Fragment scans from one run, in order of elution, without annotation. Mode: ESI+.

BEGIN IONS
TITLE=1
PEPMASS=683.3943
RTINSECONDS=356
662.2881 999
136.9222 546
177.9491 487
662.3610 429
579.2927 375
172.9413 356
658.3093 341
561.2908 322
480.0422 317
644.3008 307
99.0425 292
661.3616 288
325.8363 273
181.0130 268
681.1776 263
339.2975 253
584.4637 253
149.1324 249
166.1358 249
196.0596 249
245.1086 249
214.9364 244
END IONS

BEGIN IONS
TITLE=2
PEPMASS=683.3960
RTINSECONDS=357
661.3663 999
662.3478 962
662.3014 819
663.2927 811
656.3447 789
195.9639 729
136.9212 713
643.3367 623
177.9484 593
603.2678 593
638.3436 556
411.2275 533
333.2029 518
580.3148 518
680.3209 496
679.3533 466
681.3755 466
544.2604 458
602.3243 458
361.2836 451
266.1476 443
137.1341 436
END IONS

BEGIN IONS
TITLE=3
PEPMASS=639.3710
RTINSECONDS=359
597.2917 999
385.2089 810
104.9638 783
137.0480 783
385.2675 770
483.6951 756
386.1274 743
584.3296 743
634.2687 743
544.3275 729
637.3882 729
237.1478 716
252.1130 716
497.1111 716
277.1527 662
331.1826 662
543.2832 662
637.3519 662
246.1569 635
157.1513 621
270.9946 621
467.3639 608
END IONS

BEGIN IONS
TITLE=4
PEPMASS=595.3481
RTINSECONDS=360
536.2545 999
289.2158 967
131.0842 920
149.1299 920
401.2352 904
593.3393 872
439.1719 841
593.2974 841
532.4129 809
463.2035 793
315.1935 777
548.7240 761
251.1467 745
451.1479 729
397.2342 713
553.2996 713
90.9798 698
420.1097 698
495.2354 698
525.3641 698
163.0742 682
277.2254 682
END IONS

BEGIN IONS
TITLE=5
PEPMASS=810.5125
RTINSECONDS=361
131.0888 999
158.9401 999
253.1029 999
421.2282 964
220.0967 912
429.1735 912
472.0306 912
667.2916 895
537.2827 861
161.1382 844
292.1918 844
298.1002 844
321.1327 844
121.0612 826
260.1457 826
453.2132 809
754.4412 809
331.1570 775
431.2251 775
567.3226 775
208.0738 757
478.2126 757
END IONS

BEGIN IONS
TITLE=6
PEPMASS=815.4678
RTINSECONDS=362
595.3401 999
281.1995 879
766.9225 865
786.2187 853
385.2306 825
584.7381 825
474.7283 799
572.6348 799
421.1833 786
547.2424 772
781.3321 772
195.0660 759
788.9221 745
609.7864 732
384.1858 719
595.7058 706
346.1989 693
489.3401 693
729.2136 693
216.1025 666
657.8039 666
132.9847 639
END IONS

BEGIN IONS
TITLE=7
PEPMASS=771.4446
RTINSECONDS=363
604.5339 999
143.0679 699
767.5224 688
113.0583 622
436.1739 622
287.1446 610
603.5384 599
606.7380 599
338.1510 588
600.3425 588
679.3035 588
726.4000 588
676.9764 577
406.2660 566
420.1993 566
627.3035 555
638.7757 555
606.5370 544
618.5538 544
766.1078 544
226.8893 533
360.2552 533
END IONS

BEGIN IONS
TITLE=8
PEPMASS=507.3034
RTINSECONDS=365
505.3260 999
407.3649 664
408.3717 577
147.1170 527
239.1470 397
376.2841 360
226.1224 354
149.1371 347
243.2084 347
291.1006 347
161.1330 341
326.0912 335
426.4029 335
163.8808 329
295.2478 329
301.1385 329
319.2094 329
341.1697 323
366.6713 323
230.0630 317
229.0378 310
235.1412 310
END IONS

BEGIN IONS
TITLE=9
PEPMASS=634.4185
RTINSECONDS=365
617.4278 999
632.3431 860
149.0788 759
499.1715 759
251.1844 746
158.0806 734
164.9200 734
622.7803 734
129.0707 658
397.2502 645
421.2321 645
593.3552 633
247.2069 607
197.1311 594
497.3323 594
263.1428 582
472.1471 582
281.1660 569
473.2245 569
585.0362 569
631.8627 569
247.1287 556
END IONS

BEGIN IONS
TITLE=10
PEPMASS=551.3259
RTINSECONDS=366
399.1008 999
549.3467 939
233.1190 878
529.8575 848
269.1559 802
449.2345 787
218.0726 772
418.7316 772
548.3785 772
128.0372 757
215.0938 757
256.0941 757
271.1448 757
273.1213 742
288.1503 742
120.0820 726
516.3429 726
169.0807 712
331.1679 712
204.1107 681
425.9631 681
171.0613 666
END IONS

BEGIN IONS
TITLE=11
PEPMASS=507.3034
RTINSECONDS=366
505.3319 999
407.3661 738
292.1439 326
390.9010 320
381.1915 304
146.0735 282
163.1503 282
166.1638 282
215.1756 282
229.2003 277
190.1191 271
504.3017 271
198.1467 266
188.1484 260
368.2889 260
454.2854 260
125.0016 255
233.2253 255
287.2759 255
135.1207 250
151.1124 250
172.1144 250
END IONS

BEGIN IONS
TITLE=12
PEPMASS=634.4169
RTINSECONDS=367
617.4207 999
553.3068 899
506.3069 827
163.0435 771
173.0950 771
485.6879 771
631.3504 771
326.3643 714
161.0597 699
236.1157 685
185.0355 671
505.3445 671
134.0701 656
140.1405 656
265.0931 656
391.2040 656
135.1138 642
195.1325 642
217.1566 642
231.1026 642
417.6938 642
198.8898 628
END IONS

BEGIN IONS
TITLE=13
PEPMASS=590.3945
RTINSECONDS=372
573.3998 999
291.2325 355
248.2098 315
247.2099 253
572.3254 253
574.4008 216
581.2734 212
191.1388 205
237.1661 205
573.4568 201
588.3221 201
121.1029 198
142.9395 194
165.1010 194
443.4660 190
542.3231 190
582.3199 190
217.1158 187
278.1673 187
401.1888 187
490.3523 187
516.2123 187
END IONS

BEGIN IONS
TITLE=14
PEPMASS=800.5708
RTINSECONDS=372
184.0725 999
767.3702 146
456.1756 122
401.1914 113
499.9237 111
671.6896 111
563.5271 109
301.1509 106
166.0717 104
359.1381 104
572.1016 104
175.0699 102
175.1120 102
351.2051 102
674.5450 102
470.0653 100
385.2383 97
419.1858 97
486.2808 97
591.7811 97
758.2892 97
783.4812 95
END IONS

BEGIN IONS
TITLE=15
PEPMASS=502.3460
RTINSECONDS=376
485.3414 999
359.2054 580
187.1450 454
163.1477 434
245.2261 409
367.1948 333
407.3621 323
121.0654 308
143.0749 308
456.2147 308
165.0906 303
457.2637 288
119.0865 272
328.2329 272
385.1964 272
137.0990 262
171.0611 262
336.8708 262
247.2486 257
459.1510 252
133.0855 247
145.1080 247
END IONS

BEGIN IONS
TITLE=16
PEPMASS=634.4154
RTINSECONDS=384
453.3193 999
492.3640 833
617.4398 833
632.4128 743
400.8528 730
159.0782 717
372.1879 717
565.2247 704
301.1354 666
373.1907 653
386.1039 653
615.2690 653
383.2209 640
133.0903 628
187.1508 615
201.0601 615
389.1838 615
454.3072 602
362.9236 589
619.1258 577
522.2123 563
606.6355 563
END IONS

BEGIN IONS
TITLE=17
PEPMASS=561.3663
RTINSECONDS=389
115.0883 999
530.4900 999
358.1351 910
141.0515 892
207.1416 892
313.2564 874
515.2626 856
160.0283 839
336.9258 821
294.1271 803
391.1057 803
523.3402 803
505.2775 785
527.3226 785
249.2482 767
271.0924 767
512.7538 767
217.1215 749
290.0996 749
402.2601 749
240.8767 731
288.9235 731
END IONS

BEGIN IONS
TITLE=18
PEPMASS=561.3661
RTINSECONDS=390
293.1758 999
371.6734 704
364.6544 670
423.8711 658
247.0819 635
495.2487 635
410.8280 624
465.2189 624
529.7572 613
559.4695 613
234.1596 590
559.2697 590
457.2686 579
513.2230 567
183.1373 556
289.1819 556
387.6735 556
480.2080 545
483.2177 533
481.3691 511
528.5577 511
187.0799 500
END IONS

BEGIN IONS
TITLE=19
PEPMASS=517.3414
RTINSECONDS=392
293.9945 999
500.3425 862
143.0729 844
133.0973 792
136.9711 792
201.1167 775
513.4761 775
487.2297 758
175.1306 741
343.1288 741
173.1241 723
402.6920 723
514.2205 723
76.9754 706
357.1722 706
151.0759 689
217.0720 689
315.1661 689
500.3781 689
372.1958 672
251.0997 655
515.3228 655
END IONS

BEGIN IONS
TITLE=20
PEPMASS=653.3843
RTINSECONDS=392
611.2972 999
142.9387 623
612.3015 401
613.3072 211
649.4698 113
361.1704 107
491.3431 102
372.3916 91
650.4524 91
242.9419 86
250.1922 83
111.0800 81
614.3021 78
166.1360 77
191.0454 77
289.2600 77
397.6873 77
329.1755 75
143.0824 70
146.0690 70
640.2714 70
74.0835 68
END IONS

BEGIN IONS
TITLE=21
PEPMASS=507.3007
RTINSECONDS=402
248.0312 999
188.9305 938
341.8988 907
399.1655 907
496.2422 860
251.1125 830
390.2334 830
326.6997 815
385.2523 815
477.2390 815
485.1631 799
214.0973 784
95.0898 768
215.1908 768
185.1227 753
420.0126 753
504.3264 737
308.1912 722
429.3227 722
471.7202 722
249.0070 707
280.1863 707
END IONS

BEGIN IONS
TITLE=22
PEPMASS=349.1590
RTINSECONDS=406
235.1346 999
309.2065 949
225.0885 923
347.2631 911
306.0670 797
289.9579 721
295.1630 721
156.9793 658
345.8256 645
185.1335 620
135.1118 607
171.1293 594
203.1456 594
131.0867 582
270.3194 569
284.8799 569
290.2190 556
109.0983 544
255.2133 544
283.1759 544
315.1905 544
308.9044 518
END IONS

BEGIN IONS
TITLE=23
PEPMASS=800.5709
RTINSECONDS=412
184.0731 999
347.6706 99
637.2727 92
764.7095 88
52.9859 85
288.8706 85
181.0853 82
625.1919 82
342.2220 79
415.8048 77
779.7307 76
213.1254 73
590.3729 71
348.2498 70
357.1643 70
614.7850 70
186.0800 68
329.2293 68
734.7653 68
759.3253 68
81.9802 67
121.1072 67
END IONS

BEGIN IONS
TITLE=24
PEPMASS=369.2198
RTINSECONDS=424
263.1691 999
201.1391 952
235.0651 874
326.9332 796
367.2169 796
283.1655 781
173.0873 765
270.3200 765
175.9532 750
179.0956 750
186.9929 750
278.8450 734
222.1804 718
264.1157 703
113.0584 672
278.1442 672
341.2656 672
350.2845 672
153.0196 640
324.8851 640
347.6893 640
348.9820 640
END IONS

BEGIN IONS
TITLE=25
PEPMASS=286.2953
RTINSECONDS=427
284.3350 999
268.3032 586
226.9404 353
237.8778 317
160.1595 311
278.0745 293
279.9395 293
284.2957 281
215.2080 275
252.1034 269
234.1080 263
157.0215 245
229.9938 245
235.0438 245
77.0156 239
80.0206 239
177.0161 239
178.1805 239
208.1392 239
221.9016 239
251.8191 239
158.9302 221
END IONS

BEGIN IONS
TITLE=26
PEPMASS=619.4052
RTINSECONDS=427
253.1220 999
617.8190 946
270.0844 929
504.4508 893
594.2482 823
425.1343 806
155.0847 788
602.8472 788
134.9983 771
255.1272 771
486.3511 754
476.3301 736
617.2750 736
277.1161 719
295.0771 719
573.2401 719
225.1390 701
229.2911 701
287.1819 701
471.3176 701
217.1159 683
339.0595 683
END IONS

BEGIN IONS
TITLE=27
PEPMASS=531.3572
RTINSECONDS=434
288.9211 999
468.1768 603
528.7908 603
478.2079 574
259.1001 564
233.0552 554
496.6667 554
125.0973 504
465.6823 504
307.2059 495
529.2852 495
214.0822 485
235.1290 485
362.9042 485
331.2727 475
357.2017 475
147.1000 465
476.1862 465
420.2359 445
428.4561 445
431.2042 445
341.2137 435
END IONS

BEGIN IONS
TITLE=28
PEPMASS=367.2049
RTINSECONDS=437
324.1966 999
349.7482 953
208.0968 907
147.9850 861
215.9209 845
364.7305 815
147.0929 784
252.2351 784
331.0483 753
183.1427 722
284.0670 707
364.8293 707
117.0654 692
257.1721 692
287.3200 676
137.0991 661
342.1227 646
340.1743 630
231.1028 615
288.9247 615
311.2239 615
335.9295 615
END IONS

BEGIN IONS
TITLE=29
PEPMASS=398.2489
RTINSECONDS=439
286.3140 999
337.7048 779
162.0415 740
321.1400 740
370.6766 740
351.2910 727
340.1524 701
225.0494 675
235.0590 675
364.1873 675
305.0646 649
135.1186 636
247.1320 623
274.1522 623
275.1153 610
355.1474 610
305.1098 597
323.2227 597
143.0871 584
133.9366 558
260.0848 558
273.1842 558
END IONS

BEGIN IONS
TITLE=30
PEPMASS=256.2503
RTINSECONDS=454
189.1601 999
196.1434 980
222.1472 980
251.7528 980
176.0615 944
203.1341 908
242.8736 908
247.1102 890
153.8850 854
211.1283 854
153.1329 835
158.0908 835
238.1419 835
121.1029 817
186.9929 817
135.1163 799
232.0539 781
164.0849 745
165.8974 726
105.1188 690
END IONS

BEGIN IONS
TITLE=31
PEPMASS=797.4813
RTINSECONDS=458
184.0740 999
795.5676 81
185.0785 80
220.0642 65
340.1413 62
272.1324 60
742.3864 58
606.5420 56
73.9447 55
209.1403 53
118.9746 52
424.2874 52
681.4321 52
402.2284 51
124.9971 50
383.2579 47
428.4069 47
613.3793 46
302.1722 45
195.0106 44
727.3444 44
759.3307 44
END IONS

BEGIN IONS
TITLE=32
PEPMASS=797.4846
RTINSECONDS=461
184.0736 999
194.9991 105
185.0726 88
794.5656 85
303.2318 60
141.9797 54
454.8500 52
197.1172 51
211.0326 50
265.2635 50
479.2314 50
374.2562 49
401.1912 49
711.7288 49
468.9826 48
748.1727 47
793.5742 47
268.0959 46
668.7266 46
147.1194 45
151.0733 45
176.9922 45
END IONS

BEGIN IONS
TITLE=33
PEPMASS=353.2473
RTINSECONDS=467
315.1797 999
309.1771 891
182.1208 860
300.9223 814
314.2370 768
163.1151 753
315.2928 753
346.8662 753
109.1003 738
280.2428 738
141.0589 722
160.1344 707
313.2892 707
180.0425 692
315.1409 692
105.0688 676
220.9333 676
310.3260 676
331.3009 661
334.7491 661
162.1303 646
250.1456 646
END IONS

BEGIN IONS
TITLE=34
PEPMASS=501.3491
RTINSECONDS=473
174.0284 999
415.1897 812
498.3134 812
226.9498 732
426.7972 720
341.2209 680
394.9763 680
499.8295 666
447.6833 600
261.2219 586
160.0308 573
221.0452 573
249.2512 573
432.9788 573
499.2201 573
201.7687 560
329.0737 560
145.0625 533
402.2075 533
456.7574 533
299.9100 520
368.8887 506
END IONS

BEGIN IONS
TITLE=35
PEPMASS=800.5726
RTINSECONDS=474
184.0733 999
185.0768 97
797.5135 68
195.0045 50
689.5400 42
245.0774 39
454.7396 39
670.3590 39
798.8899 39
79.9885 38
442.3181 38
645.3873 38
798.5274 38
632.5034 36
188.9191 36
216.1314 36
242.9291 36
795.4478 36
443.2981 35
549.3394 35
700.2428 35
782.8235 35
END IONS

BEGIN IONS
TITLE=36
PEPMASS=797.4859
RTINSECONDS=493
184.0740 999
185.0751 61
764.2759 44
781.4446 42
168.1482 39
719.7863 36
125.0007 35
195.0057 35
295.0809 35
333.1925 35
319.2244 34
514.2433 34
104.1092 33
154.1296 33
417.3451 33
476.8085 33
777.7492 33
241.1523 33
285.1217 32
429.2525 32
673.1407 32
401.2398 31
END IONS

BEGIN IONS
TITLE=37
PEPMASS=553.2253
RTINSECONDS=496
322.0682 999
228.0332 931
422.7374 931
426.2228 880
257.2330 864
407.6719 830
452.3498 830
219.2297 813
335.2591 813
543.7057 813
158.1234 796
257.0703 796
259.1551 778
550.6285 778
419.1806 745
523.3641 728
550.3343 728
135.0793 711
267.2953 711
377.1888 711
486.8696 711
136.9688 694
END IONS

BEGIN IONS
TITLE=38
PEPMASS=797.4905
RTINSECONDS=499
184.0746 999
185.0757 76
195.0025 69
292.8012 38
735.8127 38
183.2047 36
482.2035 36
793.5131 35
448.0590 33
249.1480 32
345.3220 31
751.3833 31
226.9480 30
277.1294 30
409.2805 30
523.0040 30
795.5406 30
END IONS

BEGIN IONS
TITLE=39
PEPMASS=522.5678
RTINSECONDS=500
477.2120 999
413.3490 913
505.2152 857
489.2653 813
498.4961 757
474.2471 713
267.1192 671
338.8834 671
470.1342 671
429.7467 642
346.9547 628
374.2139 628
471.7495 628
478.5346 628
496.0285 628
515.7962 628
455.5125 614
412.1926 599
446.2532 599
473.7314 599
137.9955 585
290.8630 585
END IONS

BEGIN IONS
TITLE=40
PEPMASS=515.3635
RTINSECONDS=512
414.7580 999
210.1112 982
471.7880 915
490.9612 864
226.9561 846
235.1350 830
484.7617 830
150.0670 813
507.3419 813
147.0059 779
176.0322 711
353.6894 711
513.2946 711
344.0946 695
349.1935 695
354.2923 695
137.0943 677
203.0344 644
284.1707 644
373.2716 626
345.7950 610
484.7234 610
END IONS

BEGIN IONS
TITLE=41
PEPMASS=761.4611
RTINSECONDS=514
605.5553 999
226.9500 790
451.7146 619
420.2934 609
492.8953 542
758.5743 523
520.1766 504
337.2514 495
707.2495 495
660.7629 466
196.1740 438
436.8769 438
554.8486 419
668.7990 419
158.9653 409
363.2648 409
373.0330 409
500.3065 409
253.2518 400
265.1258 400
490.2565 400
609.5654 400
END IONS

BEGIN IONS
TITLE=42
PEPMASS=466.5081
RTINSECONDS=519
399.1644 999
225.1118 862
441.1550 862
299.3073 803
400.7247 803
357.6757 764
278.9875 745
229.0377 724
243.2908 724
405.1032 724
91.0632 705
212.0833 705
443.1614 666
464.8304 490
END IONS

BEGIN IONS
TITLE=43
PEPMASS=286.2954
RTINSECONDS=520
284.2975 999
220.9292 189
270.2905 174
268.3080 167
198.0490 164
215.2343 164
232.9947 164
238.8826 164
281.0428 164
171.0874 160
239.2303 160
92.1090 156
177.0903 156
237.1846 156
251.2005 153
284.1669 149
104.9821 138
121.0985 138
269.3000 134
94.0658 131
205.1958 131
END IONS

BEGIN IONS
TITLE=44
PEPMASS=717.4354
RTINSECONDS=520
226.9503 999
135.0630 828
647.3561 749
298.8912 736
220.0820 723
389.2506 723
572.3779 671
386.2329 644
472.8528 578
557.2281 578
714.5037 578
312.1235 565
176.1037 552
385.1658 552
565.0212 552
695.5009 539
219.0557 526
523.2635 526
649.8500 526
335.2151 513
355.2600 513
715.5255 513
END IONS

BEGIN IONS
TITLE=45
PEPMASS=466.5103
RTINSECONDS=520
259.1100 999
332.1938 943
445.2576 905
217.7821 867
245.0994 867
351.1903 867
464.2409 867
127.0461 830
134.0979 830
194.1194 830
307.2447 830
463.3237 830
464.5628 830
164.9681 811
127.0730 792
317.7180 792
355.2000 773
154.9781 754
273.0757 754
285.1584 735
162.9167 716
277.1095 716
END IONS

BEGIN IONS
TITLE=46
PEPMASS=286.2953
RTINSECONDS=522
284.2903 999
220.9344 740
267.0023 433
268.3015 300
216.9253 293
223.1159 293
257.2328 293
208.0309 280
260.1394 280
120.0888 266
166.0846 253
284.3284 200
END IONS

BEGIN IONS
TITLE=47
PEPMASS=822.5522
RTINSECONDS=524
146.9813 999
639.5331 360
617.5457 260
618.5495 240
819.5094 200
776.8884 190
101.0613 186
347.1775 180
764.5289 177
97.1012 173
131.0502 173
294.0900 170
466.5236 170
480.2563 170
488.8651 170
705.6470 170
511.0569 166
765.5384 166
198.9688 163
768.4626 163
313.2850 160
763.5062 160
END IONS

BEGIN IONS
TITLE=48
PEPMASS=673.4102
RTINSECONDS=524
515.3232 999
437.3598 775
462.2149 775
323.0868 760
359.1986 760
516.3347 760
551.2168 760
328.1507 686
358.1357 671
235.1354 656
561.0355 656
364.3013 626
584.2045 626
403.0714 611
546.9216 611
150.0721 596
399.9169 596
429.1284 596
430.9279 596
527.8079 596
671.4165 596
351.9180 582
END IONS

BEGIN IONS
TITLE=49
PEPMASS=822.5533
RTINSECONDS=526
146.9839 999
639.5301 799
617.5554 775
618.5491 557
819.5179 515
226.9587 406
764.5458 388
653.4988 363
763.5031 363
213.1286 351
328.2268 351
638.7469 351
264.2520 327
130.0633 321
111.0780 297
293.1150 291
397.2036 291
447.2721 291
622.7818 291
820.4795 291
153.0912 285
252.8913 285
END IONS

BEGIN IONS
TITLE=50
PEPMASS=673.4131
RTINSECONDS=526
237.1328 999
329.1216 968
122.9609 921
504.3430 921
544.2445 843
227.9132 812
177.0932 781
294.0938 781
229.1769 765
670.9893 765
550.5355 749
566.7833 749
131.0845 734
252.8691 718
341.2109 687
503.2676 687
505.3549 687
516.4393 687
592.1555 671
670.4636 671
433.2120 656
90.9799 640
END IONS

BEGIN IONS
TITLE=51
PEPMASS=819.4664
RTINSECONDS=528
146.9823 999
617.5496 990
618.5491 990
198.9769 837
639.5380 711
817.5455 576
184.0840 567
638.3084 558
640.5391 468
579.1641 459
248.9249 450
440.8671 423
553.3354 423
520.3810 396
618.1703 396
317.1755 378
610.4650 369
729.7515 369
206.0548 360
414.1103 360
734.7656 360
200.0088 351
END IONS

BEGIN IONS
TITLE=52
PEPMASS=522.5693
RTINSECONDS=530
520.6259 999
519.3213 938
131.1663 799
428.7942 769
179.1567 753
270.3135 753
280.0892 753
327.2199 692
453.2300 692
133.0972 676
199.1286 676
320.9080 676
380.2985 676
129.0143 661
227.1862 661
327.1165 661
462.3642 661
379.8755 630
226.9462 615
345.1775 615
469.1895 615
477.8295 615
END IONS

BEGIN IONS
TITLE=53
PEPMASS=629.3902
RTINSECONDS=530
424.9055 999
288.9160 590
610.6073 510
529.4960 469
404.3748 440
492.8219 430
190.0479 420
399.2920 420
341.0852 410
191.9155 400
220.9390 400
332.7524 400
583.5499 400
594.3448 400
315.1581 390
295.1590 380
409.1555 380
471.2877 380
498.3050 380
281.2317 370
226.9582 360
315.1864 360
END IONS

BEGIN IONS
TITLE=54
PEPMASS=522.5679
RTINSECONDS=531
179.1141 999
418.9274 950
501.2237 835
494.3189 819
477.7947 803
503.3737 803
427.1760 754
168.0731 737
480.4914 737
260.2420 720
219.1027 704
225.0553 704
395.7998 704
510.4942 704
520.1401 688
499.4074 671
519.3569 671
519.5683 671
493.7305 655
270.3012 622
328.9368 606
452.2391 606
END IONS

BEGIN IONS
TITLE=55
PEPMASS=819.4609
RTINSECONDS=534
617.5585 999
639.5242 866
146.9834 813
540.3452 601
763.5170 548
558.8917 460
639.5859 460
246.2408 451
291.2329 442
640.5404 442
630.8473 424
147.9897 407
158.9676 407
484.4518 407
517.1890 407
200.9780 398
339.2961 398
699.3210 398
226.9512 389
638.4484 389
816.4944 380
354.2586 371
END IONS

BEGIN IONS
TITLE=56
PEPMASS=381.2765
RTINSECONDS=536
325.9015 999
137.1227 965
223.0448 878
378.7947 878
326.1171 861
113.0627 827
243.0630 792
323.2195 792
349.7859 792
362.7003 792
106.0392 775
181.9705 775
326.0776 775
109.1025 758
122.0665 740
332.2337 723
231.2212 706
359.7159 706
366.3413 689
159.1261 671
309.1143 671
338.3509 671
END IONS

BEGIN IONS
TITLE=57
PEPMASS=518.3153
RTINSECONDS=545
515.3561 999
515.3181 867
216.9226 808
317.8319 779
516.1949 690
335.1353 676
381.7288 661
465.1381 646
285.9289 617
360.0141 603
150.9880 529
356.2252 529
202.0974 514
399.7263 514
433.1510 514
516.3622 514
500.4014 441
END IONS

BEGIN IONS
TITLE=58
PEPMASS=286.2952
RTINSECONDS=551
284.2961 999
220.9335 734
193.0305 477
230.0293 451
256.9097 433
199.9716 415
102.0940 362
109.1041 362
139.1055 345
245.0239 336
158.9598 318
173.1339 318
243.9223 309
279.2298 309
END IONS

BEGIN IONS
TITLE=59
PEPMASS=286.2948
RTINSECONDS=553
284.2944 999
284.3312 385
185.0354 208
140.0415 199
230.9995 195
157.0985 190
205.9915 181
220.9314 177
268.3139 177
142.1242 168
171.1313 159
228.2009 159
242.8420 159
END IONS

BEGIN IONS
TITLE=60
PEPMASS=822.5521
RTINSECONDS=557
146.9835 999
639.5253 864
617.5515 664
763.5289 379
481.2687 278
227.9516 254
147.9840 244
617.6038 220
819.5075 193
445.2863 190
498.9090 190
109.0648 186
686.4073 186
515.2524 183
618.5493 180
432.3785 176
134.1139 173
198.9757 163
820.4995 163
764.5367 159
821.0159 159
161.1330 156
END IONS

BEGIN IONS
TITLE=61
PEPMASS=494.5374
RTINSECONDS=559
226.9568 999
249.8111 805
458.5590 791
54.0502 708
137.1294 694
139.0707 666
220.9271 652
333.1555 597
425.1299 597
459.6677 597
206.1976 583
314.8225 583
490.7279 583
288.9225 569
430.5186 569
450.9660 569
254.2472 555
272.8091 555
450.4083 555
475.3312 555
356.9160 541
492.3223 541
END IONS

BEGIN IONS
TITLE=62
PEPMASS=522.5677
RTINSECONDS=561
388.8619 999
480.9980 865
139.1271 820
190.1303 820
288.9181 760
447.9452 760
520.4159 686
272.3132 656
254.1947 641
271.1157 641
320.8650 626
331.3926 611
451.8247 611
499.7770 611
509.8203 611
271.3261 596
479.8332 596
270.3138 581
405.8412 581
497.2485 581
258.8986 567
519.3555 567
END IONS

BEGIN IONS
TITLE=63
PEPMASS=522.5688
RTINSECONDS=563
520.5767 999
520.4469 853
295.7268 764
520.3306 707
388.1633 663
519.2280 640
320.8545 617
291.1923 595
353.2556 584
392.7173 550
182.1555 539
289.2393 539
300.1447 539
407.4824 539
158.9677 528
219.1704 528
432.8632 517
273.2004 505
283.1787 494
291.8005 483
453.7386 471
489.8068 471
END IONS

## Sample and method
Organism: Cyanobacteria
MS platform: maXis
Preparation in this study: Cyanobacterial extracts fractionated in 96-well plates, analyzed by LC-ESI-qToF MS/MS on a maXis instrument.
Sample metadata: method: LC-ESI-qToF MS/MS, maXis
Title: Cyanobacteria
